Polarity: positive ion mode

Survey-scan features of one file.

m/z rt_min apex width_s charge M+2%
642.337 2.61 2.8e4 2 - -
749.224 2.61 2.6e4 2 3 -
993.303 2.61 2.5e4 2 1 -
950.692 2.61 2.5e4 2 - -
834.416 2.61 2.5e4 2 3 -
587.060 2.61 2.5e4 2 2 -
670.636 2.61 2.5e4 2 1 -
587.435 2.61 2.3e4 2 - -
993.904 2.61 2.2e4 2 - -
777.398 2.61 2.1e4 2 - -
834.250 2.61 2.1e4 2 3 -
666.342 2.61 2.1e4 2 - -
782.241 2.61 2.1e4 2 1 -
715.356 2.61 2.0e4 2 - -
938.885 2.61 2.0e4 2 - -
562.295 2.61 1.9e4 2 - -
939.088 2.61 1.8e4 2 - -
671.495 2.61 1.7e4 2 - -
938.684 2.61 1.6e4 2 - -
715.213 2.61 1.5e4 2 - -
957.878 2.61 1.5e4 2 - -
562.170 2.61 1.5e4 2 2 -
562.422 2.61 1.4e4 2 - -
715.640 2.61 1.4e4 2 - -
621.821 2.61 1.4e4 3 - -
652.804 2.61 1.3e4 2 2 -
939.286 2.61 1.2e4 2 - -
586.936 2.61 1.2e4 2 - -
642.910 2.61 1.2e4 3 - -
958.277 2.61 1.1e4 2 - -
899.065 2.61 1.1e4 2 - -
957.679 2.61 1.0e4 2 1 -
899.271 2.61 9.7e3 2 - -
676.349 2.61 9.6e3 2 - -
676.488 2.61 9.3e3 2 - -
788.732 2.61 9.3e3 2 3 -
898.870 2.61 9.2e3 2 - -
699.791 2.61 9.0e3 3 - -
701.648 2.61 8.8e3 3 - -
594.941 2.61 8.6e3 2 - -
789.235 2.61 8.2e3 2 - -
695.070 2.61 8.1e3 3 - -
697.365 2.61 8.1e3 2 - -
939.479 2.61 8.0e3 3 - -
665.910 2.61 8.0e3 2 - -
840.739 2.61 7.9e3 2 - -
684.921 2.61 7.7e3 2 - -
701.790 2.61 7.5e3 2 - -
715.934 2.61 7.5e3 2 - -
621.948 2.61 7.4e3 2 - -
705.935 2.61 7.4e3 2 - -
818.422 2.61 7.2e3 3 - -
538.425 2.61 7.1e3 2 - -
813.585 2.61 7.0e3 2 - -
705.504 2.61 6.9e3 2 - -
816.088 2.61 6.8e3 3 - -
946.474 2.61 6.5e3 2 - -
832.087 2.61 6.5e3 3 2 -
676.636 2.61 6.5e3 3 - -
545.289 2.61 6.4e3 2 - -
643.052 2.61 6.3e3 2 - -
707.509 2.61 6.2e3 3 - -
701.934 2.61 6.1e3 3 - -
619.071 2.61 6.1e3 2 - -
707.800 2.61 6.0e3 3 - -
706.083 2.61 5.8e3 3 - -
703.795 2.61 5.7e3 2 - -
946.674 2.61 5.6e3 2 - -
682.355 2.61 5.6e3 2 - -
938.483 2.61 5.6e3 2 - -
705.365 2.61 5.6e3 3 - -
619.196 2.61 5.5e3 2 - -
663.914 2.61 5.5e3 2 - -
810.917 2.61 5.4e3 2 3 -
703.933 2.61 5.3e3 2 - -
661.760 2.61 5.2e3 2 - -
713.659 2.61 5.1e3 2 - -
831.586 2.61 5.1e3 2 3 -
805.055 2.61 5.0e3 2 - -
815.917 2.61 4.9e3 2 3 -
655.752 2.61 4.9e3 3 - -
715.080 2.61 4.7e3 3 - -
954.680 2.61 4.7e3 2 - -
795.571 2.61 4.7e3 2 2 -
840.572 2.61 4.7e3 2 3 -
685.061 2.61 4.6e3 2 - -
655.950 2.61 4.5e3 2 - -
664.198 2.61 4.4e3 2 - -
610.445 2.61 4.3e3 1 - -
998.095 2.61 4.3e3 2 - -
712.226 2.61 4.3e3 3 - -
676.774 2.61 4.1e3 3 - -
899.667 2.61 4.1e3 2 - -
713.219 2.61 4.1e3 4 - -
716.073 2.61 4.1e3 2 - -
699.364 2.61 4.0e3 2 - -
587.807 2.61 4.0e3 2 - -
702.077 2.61 4.0e3 2 - -
697.934 2.61 3.9e3 2 - -
832.430 2.61 3.9e3 3 - -
946.871 2.61 3.9e3 1 - -
830.255 2.61 3.8e3 2 3 -
997.896 2.61 3.8e3 2 - -
713.080 2.61 3.7e3 2 - -
823.422 2.61 3.6e3 3 - -
642.623 2.61 2.8e4 3 - -
642.768 2.61 1.9e4 3 - -
749.724 2.61 1.9e4 2 - -
788.903 2.61 1.3e4 3 - -
642.197 2.61 1.3e4 2 - -
562.546 2.61 1.2e4 3 - -
697.507 2.61 1.1e4 2 - -
697.647 2.61 8.3e3 2 - -
755.723 2.61 7.3e3 2 - -
619.317 2.61 7.2e3 3 - -
694.926 2.61 7.0e3 2 - -
705.799 2.61 7.0e3 3 - -
705.650 2.61 5.6e3 2 - -
818.436 2.61 5.4e3 3 - -
618.944 2.61 5.0e3 2 2 -
697.790 2.61 4.9e3 2 - -
668.343 2.61 4.6e3 2 - -
898.663 2.61 4.5e3 1 - -
813.413 2.61 4.4e3 2 3 -
707.941 2.61 4.1e3 3 - -
965.863 2.61 4.0e3 2 - -
756.048 2.61 3.9e3 1 - -
906.859 2.61 3.6e3 2 - -
906.661 2.61 3.6e3 2 - -
749.054 2.62 1.0e4 3 - -
701.511 2.62 6.7e3 3 - -
118.065 2.62 5.0e3 3 - -
707.366 2.62 4.6e3 3 - -
218.977 2.62 3.8e3 3 - -
701.222 2.62 5.5e3 2 - -
818.250 2.62 4.8e3 3 - -
177.137 2.62 3.7e3 4 - -
817.755 2.62 3.6e3 2 3 -
383.898 2.63 1.2e4 1 3 -
456.849 2.63 1.0e4 2 - -
457.047 2.63 8.0e3 2 - -
575.338 2.63 7.0e3 2 2 -
570.555 2.63 5.9e3 2 - -
608.315 2.63 5.7e3 3 2 -
574.494 2.63 5.6e3 2 - -
574.293 2.63 4.7e3 1 - -
634.311 2.63 3.9e3 2 3 -
566.056 2.63 3.0e4 2 - -
754.070 2.63 2.3e4 2 3 -
677.928 2.63 1.2e4 2 - -
565.676 2.63 1.1e4 2 - -
904.870 2.63 9.3e3 2 - -
904.672 2.63 9.0e3 2 - -
570.808 2.63 8.9e3 2 - -
789.912 2.63 6.7e3 2 - -
566.427 2.63 6.5e3 2 - -
701.370 2.63 6.1e3 3 - -
701.073 2.63 5.5e3 1 - -
593.436 2.63 4.7e3 2 - -
948.485 2.63 4.6e3 2 - -
652.050 2.63 4.3e3 2 - -
476.248 2.63 4.2e3 3 - -
503.269 2.63 3.7e3 2 - -
651.910 2.63 3.7e3 2 - -
754.229 2.64 3.1e4 2 - -
646.486 2.64 3.0e4 2 - -
677.639 2.64 3.0e4 2 - -
565.803 2.64 2.6e4 2 2 -
646.915 2.64 2.5e4 2 - -
790.242 2.64 2.4e4 2 - -
677.351 2.64 2.4e4 2 - -
566.176 2.64 2.2e4 2 - -
592.936 2.64 2.1e4 2 - -
754.565 2.64 2.0e4 3 - -
593.061 2.64 1.9e4 2 - -
677.779 2.64 1.9e4 2 - -
790.076 2.64 1.9e4 2 3 -
790.581 2.64 1.6e4 2 - -
592.813 2.64 1.5e4 2 2 -
593.187 2.64 1.4e4 2 - -
647.056 2.64 1.4e4 2 - -
646.342 2.64 1.3e4 2 1 -
753.900 2.64 1.0e4 2 1 -
677.212 2.64 9.7e3 2 1 -
320.123 2.64 9.2e3 2 - -
678.068 2.64 7.3e3 2 - -
456.643 2.64 7.0e3 2 - -
647.202 2.64 7.0e3 2 - -
948.286 2.64 6.3e3 2 - -
760.558 2.64 6.3e3 3 - -
905.274 2.64 6.1e3 2 - -
947.884 2.64 5.1e3 2 - -
733.844 2.64 4.5e3 2 2 -
503.158 2.64 4.1e3 2 - -
363.455 2.64 3.9e3 2 - -
760.898 2.64 3.8e3 2 - -
796.400 2.64 3.7e3 2 3 -
363.205 2.64 5.2e3 2 - -
391.206 2.64 4.9e3 2 - -
725.397 2.64 4.7e3 2 2 -
650.332 2.64 3.9e3 2 3 -
390.607 2.65 1.8e4 1 - -
390.802 2.65 1.8e4 2 - -
488.252 2.65 1.1e4 2 - -
391.006 2.65 1.1e4 2 - -
488.000 2.65 1.0e4 2 2 -
325.836 2.65 9.4e3 2 - -
325.668 2.65 6.8e3 3 3 -
706.534 2.65 4.3e3 2 - -
508.758 2.65 3.7e3 2 - -
236.073 2.65 3.9e3 3 - -
388.253 2.66 2.6e4 2 1 -
593.908 2.66 2.6e4 2 - -
371.228 2.66 1.3e4 2 1 -
495.259 2.66 6.7e3 3 - -
706.367 2.66 4.8e3 1 2 -
601.497 2.66 4.0e3 2 - -
495.422 2.66 4.0e3 2 - -
594.107 2.67 2.0e4 2 - -
571.101 2.67 1.8e4 2 - -
571.297 2.67 1.6e4 1 - -
570.898 2.67 1.2e4 2 - -
571.501 2.67 9.8e3 2 - -
742.132 2.67 8.9e3 2 2 -
694.011 2.67 7.7e3 2 3 -
742.383 2.67 7.3e3 2 - -
594.511 2.67 7.0e3 2 - -
713.617 2.67 6.7e3 2 2 -
475.917 2.67 4.0e3 2 2 -
593.704 2.67 1.3e4 2 - -
495.095 2.67 6.2e3 3 - -
713.376 2.67 5.8e3 2 2 -
231.904 2.67 4.9e3 3 - -
571.698 2.67 4.9e3 2 - -
667.091 2.67 4.6e3 2 - -
667.338 2.67 3.8e3 2 - -
727.878 2.68 7.0e3 3 1 -
584.975 2.68 6.6e3 2 3 -
585.142 2.68 6.3e3 2 - -
701.967 2.68 5.8e3 2 - -
699.356 2.68 5.6e3 2 - -
257.979 2.68 5.4e3 7 - -
236.070 2.68 3.7e3 2 - -
728.044 2.68 1.3e4 3 3 -
624.330 2.68 1.1e4 3 - -
624.475 2.68 1.0e4 3 - -
624.187 2.68 9.5e3 3 - -
728.550 2.68 9.0e3 2 - -
624.616 2.68 7.8e3 2 - -
873.850 2.68 4.7e3 3 - -
624.045 2.68 4.6e3 2 - -
702.166 2.68 4.2e3 2 - -
624.759 2.68 4.1e3 2 - -
606.827 2.68 3.7e3 2 - -
272.186 2.69 1.6e4 2 - -
377.143 2.69 8.0e3 2 - -
215.125 2.69 7.9e3 3 - -
627.294 2.69 4.6e3 2 2 -
695.228 2.69 4.6e3 2 - -
336.195 2.69 4.4e3 2 - -
599.996 2.69 4.2e3 3 3 -
554.291 2.69 4.1e3 2 3 -
605.811 2.69 3.9e3 2 - -
617.362 2.69 1.2e4 2 1 -
450.504 2.69 1.1e4 3 - -
543.620 2.69 6.2e3 2 3 -
810.927 2.69 4.5e3 2 - -
450.248 2.70 1.1e4 3 - -
664.946 2.70 5.5e3 3 - -
231.907 2.70 5.3e3 3 - -
829.999 2.70 5.1e3 2 - -
766.563 2.70 2.4e4 2 - -
787.370 2.70 1.8e4 2 1 11
830.401 2.70 1.4e4 2 - -
830.597 2.70 1.2e4 2 - -
787.119 2.70 1.2e4 2 2 -
630.100 2.70 1.2e4 2 - -
830.198 2.70 1.0e4 2 - -
793.183 2.70 8.9e3 3 - -
630.303 2.70 8.6e3 2 - -
688.337 2.70 6.7e3 2 - -
629.897 2.70 6.5e3 3 - -
630.500 2.70 6.0e3 2 - -
792.979 2.70 5.7e3 2 1 -
831.414 2.70 5.5e3 2 - -
330.203 2.70 5.4e3 2 - -
830.999 2.70 5.2e3 3 - -
688.539 2.70 5.1e3 3 - -
688.139 2.70 5.0e3 2 - -
904.826 2.70 4.8e3 2 - -
991.225 2.70 4.3e3 2 1 -
638.801 2.70 4.1e3 2 3 -
915.455 2.70 4.0e3 2 - -
860.172 2.70 3.9e3 2 - -
783.377 2.70 3.9e3 2 2 -
905.017 2.70 3.8e3 2 - -
948.964 2.71 2.4e4 2 - -
766.359 2.71 2.2e4 2 1 -
766.767 2.71 2.0e4 2 - -
947.959 2.71 1.9e4 2 - -
766.960 2.71 1.3e4 2 - -
147.091 2.71 1.2e4 4 - -
793.380 2.71 1.1e4 2 - -
759.768 2.71 1.1e4 3 - -
461.264 2.71 1.0e4 2 - -
461.013 2.71 1.0e4 2 2 -
665.137 2.71 9.2e3 1 - -
957.702 2.71 8.8e3 2 2 -
793.578 2.71 8.7e3 3 - -
830.796 2.71 8.0e3 2 - -
774.151 2.71 6.2e3 2 - -
958.443 2.71 6.1e3 3 - -
831.175 2.71 5.6e3 2 - -
773.947 2.71 5.5e3 2 - -
763.366 2.71 5.3e3 3 - -
638.971 2.71 5.3e3 2 - -
763.165 2.71 4.7e3 2 - -
774.351 2.71 4.6e3 2 - -
796.852 2.71 4.4e3 2 2 -
837.986 2.71 4.2e3 2 - -
957.446 2.71 4.2e3 2 - -
766.162 2.71 9.8e3 2 1 -
755.372 2.71 5.2e3 3 - -
570.636 2.71 4.9e3 2 - -
793.783 2.71 4.4e3 3 - -
773.958 2.71 4.1e3 3 - -
763.564 2.71 4.1e3 3 - -
749.374 2.72 6.4e3 2 - -
346.197 2.72 5.6e3 1 - -
570.467 2.72 5.6e3 2 3 -
684.559 2.72 5.4e3 2 - -
684.356 2.72 4.9e3 2 - -
755.567 2.72 4.4e3 3 - -
789.782 2.72 4.2e3 3 - -
684.760 2.72 3.9e3 2 - -
583.902 2.72 3.8e3 2 - -
749.123 2.72 3.8e3 2 - -
511.506 2.72 1.4e4 2 2 -
573.306 2.72 7.8e3 2 2 -
681.671 2.72 7.2e3 2 3 -
583.705 2.72 4.2e3 2 - -
486.584 2.72 4.2e3 2 - -
521.242 2.72 4.1e3 1 - -
553.289 2.72 3.6e3 2 - -
736.364 2.73 2.6e4 2 - -
736.563 2.73 1.6e4 2 - -
511.756 2.73 1.3e4 3 - -
920.449 2.73 8.2e3 2 - -
919.451 2.73 7.5e3 2 - -
524.608 2.73 4.5e3 2 - -
744.155 2.73 3.7e3 2 - -
236.073 2.73 3.7e3 3 - -
735.964 2.73 3.2e4 2 - -
919.949 2.73 1.8e4 2 1 -
919.701 2.73 1.7e4 2 2 -
735.763 2.73 1.3e4 2 1 -
743.754 2.73 8.3e3 2 - -
743.553 2.73 6.5e3 2 - -
622.803 2.73 5.8e3 2 2 -
743.953 2.73 5.5e3 3 - -
491.930 2.73 4.8e3 2 3 -
236.070 2.74 3.8e3 10 - -
394.872 2.74 3.7e3 2 - -
637.312 2.74 1.4e4 2 3 -
413.883 2.74 8.6e3 2 3 -
478.987 2.74 8.5e3 2 - -
721.962 2.74 7.2e3 3 - -
487.724 2.74 6.3e3 2 1 -
721.758 2.74 6.2e3 2 - -
400.588 2.74 4.6e3 2 3 -
649.963 2.74 4.1e3 2 3 -
901.938 2.74 3.7e3 2 2 -
487.973 2.75 6.0e3 2 - -
902.195 2.75 4.1e3 2 - -
721.559 2.75 4.0e3 2 - -
432.279 2.75 3.1e4 2 1 -
437.235 2.75 3.0e4 2 1 -
538.531 2.75 2.9e4 2 2 -
539.283 2.75 1.1e4 2 - -
431.027 2.75 9.0e3 2 - -
431.231 2.75 8.7e3 2 - -
415.254 2.75 7.6e3 2 - -
365.862 2.75 7.2e3 2 3 -
431.428 2.75 7.0e3 2 - -
717.705 2.75 5.7e3 2 3 -
506.269 2.75 5.6e3 2 2 -
506.521 2.75 5.1e3 2 - -
300.199 2.76 2.1e4 2 2 -
384.872 2.76 1.7e4 2 3 -
576.803 2.76 8.2e3 2 2 -
365.868 2.76 5.8e3 2 - -
360.236 2.76 5.3e3 3 - -
397.521 2.76 4.7e3 2 - -
688.772 2.76 4.8e3 2 2 -
343.130 2.77 9.1e3 2 - -
397.227 2.78 1.9e4 2 2 -
492.649 2.78 5.7e3 2 - -
356.686 2.78 4.9e3 2 2 -
615.562 2.78 4.5e3 1 - -
248.223 2.78 2.0e4 2 - -
